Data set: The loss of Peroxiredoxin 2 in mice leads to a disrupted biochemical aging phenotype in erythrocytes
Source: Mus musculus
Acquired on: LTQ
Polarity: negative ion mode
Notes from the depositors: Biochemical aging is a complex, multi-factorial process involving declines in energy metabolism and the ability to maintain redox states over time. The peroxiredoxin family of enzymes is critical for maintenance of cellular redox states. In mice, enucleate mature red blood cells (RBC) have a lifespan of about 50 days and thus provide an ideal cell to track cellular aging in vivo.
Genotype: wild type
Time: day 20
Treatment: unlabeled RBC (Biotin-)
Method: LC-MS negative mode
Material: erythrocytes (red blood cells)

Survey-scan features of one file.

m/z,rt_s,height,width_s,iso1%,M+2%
512.6,271,1.0e3,4,-,-
584.4,271,9.3e2,4,-,-
524.3,272,3.0e3,4,-,-
293.2,272,2.5e3,2,-,-
363.3,272,2.0e3,6,-,-
292.6,272,1.4e3,4,-,-
378.6,272,1.3e3,9,-,-
617.5,272,1.2e3,5,-,-
405.5,272,1.1e3,3,-,-
457.1,272,6.6e3,2,36,-
501.5,272,1.3e3,5,-,-
224.1,272,1.2e3,16,-,-
586.2,272,1.0e3,3,-,-
644.8,272,9.8e2,3,-,-
339.4,272,9.7e2,6,-,-
286.7,273,2.1e3,16,-,-
343.2,273,1.6e3,3,-,-
434.5,273,1.3e3,4,-,-
491.3,273,1.3e3,5,-,-
528.2,273,1.3e3,8,-,-
474.7,273,1.0e3,6,-,-
431.6,273,1.0e3,6,-,-
386.1,273,9.5e2,5,-,-
518.3,273,9.3e2,14,-,-
243.2,273,2.8e3,3,-,-
329.4,273,1.9e3,13,-,-
340.9,273,1.7e3,4,-,-
641.2,273,1.4e3,4,-,-
442.6,273,1.2e3,5,-,-
398.3,273,1.1e3,5,-,-
345.6,273,1.0e3,5,-,-
417.8,274,1.8e3,4,-,-
407.0,274,1.7e3,6,-,-
341.3,274,1.5e3,7,-,-
263.2,274,1.4e3,3,-,-
403.0,274,1.3e3,4,-,-
411.0,274,1.2e3,4,-,-
302.4,274,1.1e3,5,-,-
414.4,274,9.8e2,5,-,-
365.8,274,9.2e2,5,-,-
577.9,274,3.7e3,5,-,-
272.4,274,1.7e3,3,-,-
546.1,274,1.6e3,7,-,-
352.4,274,1.2e3,8,-,-
478.7,274,1.2e3,6,-,-
174.3,275,9.3e3,2,-,-
440.7,275,2.7e3,3,-,-
704.7,275,1.8e3,4,13,-
258.5,275,1.4e3,8,-,-
409.1,275,1.3e3,4,-,-
514.5,275,1.2e3,2,-,-
374.6,275,1.2e3,5,-,-
496.0,275,1.1e3,5,-,-
156.2,275,1.4e3,3,-,-
448.3,275,1.1e3,5,-,-
488.6,275,1.0e3,3,-,-
560.7,275,1.0e3,9,-,-
471.7,275,9.7e2,5,-,-
440.5,276,4.4e3,11,-,-
299.2,276,2.4e3,6,-,-
392.7,276,1.8e3,5,-,-
387.2,276,1.7e3,5,-,-
501.8,276,1.4e3,3,-,-
355.9,276,1.2e3,14,-,-
367.8,276,1.2e3,3,-,-
443.9,276,9.4e2,4,-,-
239.1,276,3.4e3,5,-,-
579.0,276,1.4e3,7,-,-
449.4,276,1.3e3,5,-,-
260.3,276,1.2e3,3,-,-
429.7,276,1.2e3,5,-,-
291.2,276,1.1e3,8,-,-
529.2,276,1.1e3,4,-,-
590.4,276,1.1e3,5,-,-
342.6,276,1.1e3,10,-,-
501.0,276,1.1e3,3,-,-
523.2,276,9.4e2,5,-,-
538.0,276,9.3e2,6,-,-
311.1,276,4.4e3,3,-,-
476.4,276,2.3e3,2,-,-
385.1,276,1.9e3,2,-,-
365.3,276,1.4e3,12,-,-
498.5,276,1.1e3,3,-,-
447.7,276,1.1e3,5,-,-
674.2,276,1.1e3,3,-,-
446.2,276,9.7e2,10,-,-
371.3,276,9.3e2,5,-,-
350.5,277,1.7e3,10,-,-
345.3,277,1.5e3,6,-,-
315.6,277,1.2e3,3,-,-
576.4,277,1.2e3,3,-,-
551.0,277,1.1e3,3,56,-
262.2,277,2.4e3,3,-,-
442.8,277,1.9e3,4,-,-
343.3,277,1.5e3,7,-,-
376.5,277,1.4e3,8,-,-
538.7,277,1.4e3,2,-,-
462.5,277,1.2e3,5,-,-
259.1,277,1.1e3,4,-,-
377.4,277,1.1e3,5,-,-
416.3,277,9.8e2,4,-,-
306.3,277,9.3e2,2,-,-
417.0,278,2.1e3,5,-,-
242.3,278,1.9e3,9,-,-
370.4,278,1.7e3,10,-,-
373.4,278,1.5e3,7,-,-
485.5,278,1.3e3,5,-,-
340.9,278,1.0e3,3,-,-
348.3,278,9.8e2,8,-,-
465.4,278,9.4e2,9,-,-
315.0,278,1.9e3,3,-,-
858.8,278,1.8e3,3,62,-
478.2,278,1.5e3,2,-,-
429.1,278,1.4e3,5,-,-
564.6,278,1.2e3,4,-,-
477.4,278,1.1e3,5,-,-
353.4,278,1.1e3,6,-,-
528.8,278,1.0e3,4,-,-
328.7,279,4.3e3,3,-,-
301.2,279,1.6e3,14,34,-
321.3,279,1.4e3,5,-,-
325.2,279,1.4e3,6,-,-
404.5,279,1.2e3,4,-,-
303.5,279,1.2e3,7,-,-
595.1,279,1.2e3,2,-,-
482.5,279,1.2e3,4,-,-
559.1,279,1.1e3,3,-,-
354.9,279,1.1e3,4,-,-
510.3,279,1.1e3,4,-,-
438.7,279,9.8e2,7,-,-
535.7,279,9.6e2,7,-,-
338.9,279,9.5e2,4,-,-
398.7,279,2.6e3,3,-,-
327.2,279,2.3e3,9,-,-
587.5,279,1.7e3,5,59,-
588.1,279,1.7e3,4,-,-
615.3,279,1.3e3,6,-,-
421.1,279,1.0e3,3,-,-
461.2,279,1.0e3,7,-,-
376.9,280,5.7e3,2,33,17
586.9,280,2.5e3,2,-,-
399.4,280,1.9e3,6,-,-
363.3,280,1.6e3,4,-,-
450.5,280,1.5e3,3,-,-
859.1,280,1.4e3,4,80,-
534.4,280,1.4e3,3,-,-
338.3,280,1.3e3,3,-,-
492.8,280,1.2e3,5,-,-
609.3,280,1.1e3,3,-,-
280.4,280,1.1e3,17,-,-
688.5,280,1.4e3,4,-,-
616.7,280,1.1e3,5,-,-
650.0,280,9.4e2,4,-,-
266.4,280,6.4e3,3,-,-
265.3,280,3.1e3,6,-,-
501.8,280,1.8e3,4,-,-
460.2,280,1.7e3,4,-,-
510.6,280,1.2e3,4,-,-
543.2,280,1.1e3,3,-,-
362.6,280,1.1e3,4,-,-
369.4,280,9.7e2,5,-,-
545.5,280,9.3e2,9,-,-
608.4,280,9.3e2,6,-,-
272.7,281,2.5e3,13,-,-
355.3,281,1.8e3,4,-,-
236.5,281,1.6e3,4,-,-
432.6,281,1.5e3,3,-,-
433.7,281,1.3e3,4,-,-
585.7,281,1.1e3,3,-,-
289.0,281,5.4e3,2,-,-
316.6,281,3.3e3,29,-,-
288.1,281,2.0e3,2,-,-
445.1,281,1.3e3,7,-,-
533.2,281,1.2e3,6,-,-
500.1,281,1.2e3,4,-,-
304.1,281,1.1e3,4,-,-
521.7,281,9.6e2,11,-,-
465.8,281,9.3e2,5,-,-
363.7,282,2.4e3,1,-,-
290.0,282,1.8e3,2,-,-
394.9,282,1.4e3,4,-,-
156.2,282,1.2e3,4,-,-
426.9,282,1.1e3,3,-,-
441.3,282,1.0e3,5,-,-
539.9,282,1.0e3,3,-,-
418.3,282,5.3e3,3,26,-
459.0,282,1.2e3,5,-,-
520.5,282,1.0e3,5,-,-
544.6,282,1.0e3,3,-,-
622.5,282,9.7e2,3,-,-
638.5,282,9.7e2,6,-,-
446.6,282,9.6e2,6,-,-
379.9,282,9.5e2,5,-,-
524.1,283,1.1e4,2,33,-
502.6,283,2.5e3,5,40,-
439.8,283,2.2e3,3,-,-
324.9,283,2.1e3,4,-,-
268.3,283,1.4e3,3,-,-
546.2,283,1.4e3,2,-,-
435.7,283,1.3e3,4,-,-
415.5,283,1.1e3,3,-,-
505.5,283,1.1e3,4,-,-
452.6,283,1.1e3,8,-,-
371.4,283,1.0e3,4,-,-
449.4,283,9.5e2,5,-,-
466.3,283,9.3e2,3,-,-
617.5,283,9.3e2,7,-,-
436.7,283,2.4e3,4,-,-
504.3,283,1.6e3,4,-,-
522.8,283,1.6e3,4,-,-
413.5,283,1.5e3,2,-,-
458.6,283,1.4e3,7,-,-
601.5,283,1.2e3,3,-,-
593.1,283,1.1e3,3,-,-
192.2,284,2.2e3,5,-,-
542.5,284,2.0e3,7,-,-
436.0,284,2.0e3,4,-,-
372.6,284,2.0e3,10,-,-
476.2,284,1.4e3,3,-,-
556.2,284,1.2e3,3,-,-
595.5,284,1.1e3,3,-,-
388.5,284,1.1e3,3,-,-
624.3,284,1.0e3,5,-,-
288.5,284,1.0e3,3,-,-
586.4,284,1.8e3,3,-,-
591.5,284,1.8e3,7,-,-
434.5,284,1.7e3,5,-,-
398.0,284,1.3e3,2,-,-
432.3,284,1.3e3,4,-,-
425.5,284,1.2e3,4,-,-
271.2,284,3.5e3,10,-,-
451.8,284,1.4e3,5,-,-
462.1,284,1.4e3,5,-,-
516.0,284,1.2e3,3,-,-
362.3,284,1.2e3,4,-,-
382.5,284,1.1e3,4,-,-
560.3,284,1.0e3,7,-,-
468.1,284,9.8e2,3,-,-
354.8,284,9.8e2,7,-,-
350.6,285,2.2e3,5,-,-
407.6,285,1.7e3,13,-,-
348.2,285,1.4e3,4,-,-
506.8,285,1.9e3,3,-,-
484.6,285,1.8e3,14,-,-
308.7,285,1.4e3,2,-,-
347.2,285,1.2e3,6,-,-
356.6,286,4.2e3,28,30,26
592.1,286,2.3e3,6,-,-
250.2,286,1.8e3,4,-,-
340.9,286,1.4e3,5,-,-
444.5,286,1.1e3,4,-,-
490.6,286,1.0e3,2,-,-
492.7,286,1.0e3,8,-,-
506.2,286,9.5e2,5,-,-
248.1,286,9.5e2,4,-,-
492.0,286,1.2e3,5,-,-
482.6,286,1.2e3,3,-,-
519.1,286,1.2e3,4,-,-
344.0,286,1.2e3,4,-,-
476.7,286,1.2e3,10,-,-
421.0,286,1.1e3,7,-,-
450.7,286,1.1e3,5,-,-
595.3,286,1.1e3,6,-,-
517.2,286,1.1e3,5,-,-
266.5,287,5.0e3,2,-,-
182.2,287,3.5e3,50,-,-
409.6,287,1.2e3,9,-,-
406.3,287,1.2e3,3,-,-
522.3,287,1.0e3,4,-,-
252.1,287,3.0e3,3,-,-
502.2,287,2.5e3,3,-,-
310.2,287,1.7e3,2,-,-
374.7,287,1.7e3,2,-,-
468.6,287,1.6e3,1,-,-
585.6,287,1.5e3,5,-,-
303.7,287,1.2e3,3,-,-
480.4,287,1.2e3,4,-,-
419.4,287,1.2e3,3,-,-
610.0,287,1.2e3,6,-,-
447.9,287,1.1e3,6,-,-
491.4,287,1.1e3,7,-,-
564.1,287,1.0e3,4,-,-
594.6,287,9.6e2,5,-,-
524.3,288,3.3e3,4,-,-
373.2,288,2.0e3,2,-,-
456.6,288,1.5e3,5,-,-
384.8,288,1.4e3,4,-,-
407.0,288,1.3e3,3,-,-
378.1,288,1.3e3,4,-,-
517.8,288,1.2e3,6,-,-
454.1,288,1.2e3,7,-,-
289.0,288,1.1e3,10,-,-
446.8,288,1.1e3,14,-,-
498.6,288,1.1e3,6,-,-
475.5,288,9.2e2,6,-,-
462.6,288,1.4e3,8,-,-
509.5,288,1.4e3,3,-,-
343.1,288,1.2e3,6,-,-
475.0,288,1.2e3,4,-,-
431.0,288,1.2e3,4,-,-
489.4,288,1.2e3,4,-,-
437.9,288,1.1e3,5,-,-
367.0,288,1.0e3,4,-,-
483.4,288,9.6e2,7,-,-
552.2,288,9.5e2,5,-,-
400.9,289,3.3e3,7,-,-
442.8,289,2.2e3,2,-,-
392.5,289,2.1e3,12,-,-
273.0,289,1.9e3,12,-,-
487.0,289,1.6e3,3,-,-
372.0,289,1.3e3,4,-,-
448.7,289,1.1e3,5,-,-
416.4,289,1.0e3,4,-,-
140.1,289,9.8e2,4,-,-
556.6,289,9.6e2,3,-,-
429.6,289,2.1e3,2,39,-
427.3,289,1.4e3,6,-,-
218.1,289,1.3e3,4,-,-
859.1,289,1.2e3,3,-,-
684.6,289,1.1e3,4,-,-
369.0,289,1.1e3,4,-,-
613.7,289,9.7e2,3,-,-
465.8,289,9.4e2,3,-,-
379.9,289,7.4e3,2,23,-
440.5,289,6.0e3,9,-,-
381.9,289,4.0e3,2,41,-
441.6,289,2.9e3,2,-,-
451.5,289,1.9e3,6,-,-
431.5,289,1.3e3,7,-,-
384.0,289,1.3e3,2,-,-
505.1,289,9.7e2,9,-,-
433.7,289,9.7e2,3,-,-
434.9,289,9.6e2,5,-,-
378.6,290,1.7e3,15,-,-
444.6,290,1.6e3,3,-,-
450.0,290,1.3e3,3,-,-
385.4,290,1.2e3,13,-,-
287.5,290,1.1e3,4,-,-
366.2,290,1.0e3,8,-,-
670.3,290,1.0e3,4,-,-
404.3,290,9.6e2,5,-,-
446.0,290,9.5e2,5,-,-
298.4,290,3.5e3,3,-,-
268.4,290,3.0e3,5,-,-
479.7,290,1.6e3,4,51,-
473.1,290,1.0e3,2,-,-
562.9,290,9.6e2,4,-,-
413.7,291,1.4e3,9,-,-
222.2,291,1.2e3,3,-,-
671.2,291,1.1e3,5,-,-
586.1,291,9.6e2,9,-,-
518.8,291,9.4e2,2,-,-
266.4,291,5.8e3,2,-,-
418.5,291,4.3e3,10,-,-
426.5,291,1.2e3,5,-,-
520.6,291,1.2e3,3,-,-
452.0,291,9.4e2,6,-,-
334.6,292,7.1e3,63,25,-
238.2,292,3.8e3,2,-,-
459.6,292,1.4e3,3,-,-
345.5,292,1.3e4,2,-,-
344.5,292,9.1e3,2,-,-
343.5,292,7.7e3,3,-,-
342.6,292,4.3e3,4,-,-
170.2,292,2.9e3,5,-,-
338.5,292,2.0e3,4,-,-
524.6,292,1.9e3,2,44,-
347.6,292,1.8e3,2,-,-
483.9,292,1.5e3,5,-,-
564.5,292,1.4e3,11,-,-
572.2,292,1.4e3,2,-,-
537.5,292,1.2e3,4,-,-
441.3,292,1.1e3,3,-,-
272.1,292,1.0e3,2,-,-
365.2,293,1.9e3,7,-,-
439.9,293,1.8e3,9,-,-
476.3,293,1.8e3,5,-,-
280.2,293,1.6e3,4,-,-
392.2,293,1.5e3,4,-,-
407.3,293,1.4e3,5,-,-
540.3,293,1.2e3,6,-,-
573.2,293,1.1e3,5,-,-
464.5,293,1.0e3,5,-,-
405.0,293,9.6e2,4,-,-
452.5,293,9.3e2,8,-,-
320.6,293,3.3e3,14,-,-
448.5,293,2.4e3,3,-,-
326.5,293,2.1e3,8,-,-
416.6,293,2.0e3,4,-,-
621.2,293,1.5e3,4,-,-
519.3,293,1.4e3,2,-,-
400.2,293,1.1e3,4,-,-
308.3,293,1.0e3,4,-,-
340.4,293,9.4e2,4,-,-
447.3,293,9.3e2,3,-,-
474.6,294,1.6e3,7,-,-
764.6,294,1.3e3,2,-,-
433.1,294,1.1e3,12,-,-
485.7,294,1.1e3,4,-,-
517.2,294,9.9e2,6,-,-
